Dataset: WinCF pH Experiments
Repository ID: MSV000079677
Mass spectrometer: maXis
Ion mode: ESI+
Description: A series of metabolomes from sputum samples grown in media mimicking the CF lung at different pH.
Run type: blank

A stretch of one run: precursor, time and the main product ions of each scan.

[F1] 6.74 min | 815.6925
94.0430   81 / 184.0742   999 / 185.0792   173 / 208.0013   111 / 274.0933   70 / 381.0530   68 / 557.9011   72 / 629.1048   68 / 629.5503   74 / 813.6836   78

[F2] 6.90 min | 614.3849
85.0304   174 / 138.0571   869 / 139.0575   215 / 144.0680   179 / 168.0677   284 / 204.0838   281 / 205.0902   309 / 264.2677   999 / 433.7215   181 / 520.5114   276

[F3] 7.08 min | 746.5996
124.9994   86 / 126.0058   96 / 184.0755   999 / 185.0797   86 / 339.2934   82 / 385.2701   122 / 603.5313   101 / 605.5509   95 / 605.6169   93 / 744.5872   87

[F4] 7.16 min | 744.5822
163.0164   62 / 167.0434   63 / 184.0739   999 / 265.2567   59 / 373.2706   58 / 422.2358   74 / 603.5318   180 / 605.5476   131 / 606.5474   84 / 744.5895   83

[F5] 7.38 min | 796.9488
138.0553   277 / 168.0632   269 / 184.0751   999 / 186.0749   266 / 204.0853   189 / 366.1417   804 / 367.1389   197 / 520.5081   250 / 538.5306   213 / 628.5461   192

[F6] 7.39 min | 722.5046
133.0862   269 / 164.0104   101 / 177.1099   100 / 184.0740   999 / 185.0766   132 / 291.2336   135 / 335.2614   110 / 363.2955   113 / 681.4937   92 / 720.5855   199

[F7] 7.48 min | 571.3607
149.0243   999 / 177.1189   65 / 205.0858   322 / 279.1612   259 / 291.2282   106 / 293.2076   353 / 294.2426   83 / 301.1432   411 / 302.1413   153 / 345.2382   68

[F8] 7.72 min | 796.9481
138.0546   148 / 168.0658   184 / 184.0734   740 / 186.0792   123 / 204.0870   394 / 264.2702   137 / 366.1417   999 / 367.1433   209 / 520.5107   164 / 521.5119   189

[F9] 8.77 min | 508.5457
109.0981   133 / 127.1105   120 / 184.0865   183 / 197.0486   137 / 255.1441   126 / 264.2743   240 / 265.2666   137 / 407.2977   118 / 506.5662   107 / 508.5440   999

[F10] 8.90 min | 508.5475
121.0789   160 / 133.0685   140 / 184.0769   194 / 207.1563   147 / 284.3105   138 / 285.3128   151 / 383.1862   140 / 471.1794   145 / 492.5521   160 / 508.5472   999

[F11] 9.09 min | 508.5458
101.0711   180 / 140.0721   97 / 149.1329   94 / 184.0749   176 / 240.2731   89 / 317.3762   93 / 417.4019   89 / 492.5454   112 / 493.5511   99 / 508.5476   999

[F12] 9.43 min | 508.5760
148.1221   62 / 254.2872   58 / 256.2655   75 / 282.3184   185 / 284.2948   89 / 286.3061   62 / 381.3325   65 / 459.3288   58 / 464.5153   63 / 508.5790   999

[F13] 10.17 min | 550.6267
107.0504   89 / 129.0928   102 / 133.1054   82 / 267.2782   91 / 268.2983   141 / 282.3109   85 / 298.3499   86 / 347.2049   81 / 391.3508   81 / 550.6271   999

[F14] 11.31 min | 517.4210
124.0869   579 / 184.0742   785 / 270.2842   679 / 277.2191   587 / 284.8099   557 / 515.3866   579 / 515.4407   961 / 515.4780   999 / 515.5363   701 / 517.4238   778

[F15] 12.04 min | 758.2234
184.0729   999 / 239.0941   369 / 281.0514   320 / 299.0612   401 / 355.0726   201 / 359.0300   245 / 430.0897   206 / 503.1045   364 / 504.1103   200 / 505.0991   208

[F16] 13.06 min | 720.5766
119.0838   78 / 147.0815   76 / 164.0111   120 / 177.1660   79 / 184.0747   999 / 185.0815   115 / 186.0869   91 / 269.2220   84 / 423.2828   99 / 679.4618   74

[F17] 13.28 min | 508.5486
97.1019   134 / 150.0593   113 / 165.1147   109 / 168.9735   108 / 243.9974   115 / 264.2672   116 / 270.2863   167 / 309.9796   108 / 369.9604   118 / 508.5442   999

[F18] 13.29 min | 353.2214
107.0590   46 / 124.0879   369 / 148.0884   756 / 149.0885   112 / 172.0868   53 / 213.1162   50 / 230.1412   999 / 231.1432   159 / 232.1290   42 / 254.1364   105

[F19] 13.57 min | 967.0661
187.1450   161 / 243.1344   154 / 254.8903   163 / 297.9675   173 / 551.2119   187 / 810.4038   168 / 849.8330   191 / 898.4438   163 / 922.0085   999 / 923.0026   187

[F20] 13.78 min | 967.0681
181.0069   105 / 199.1359   79 / 690.5191   80 / 713.6247   82 / 778.3533   86 / 824.8640   93 / 901.9151   77 / 922.0096   999 / 923.0149   223 / 924.0204   104
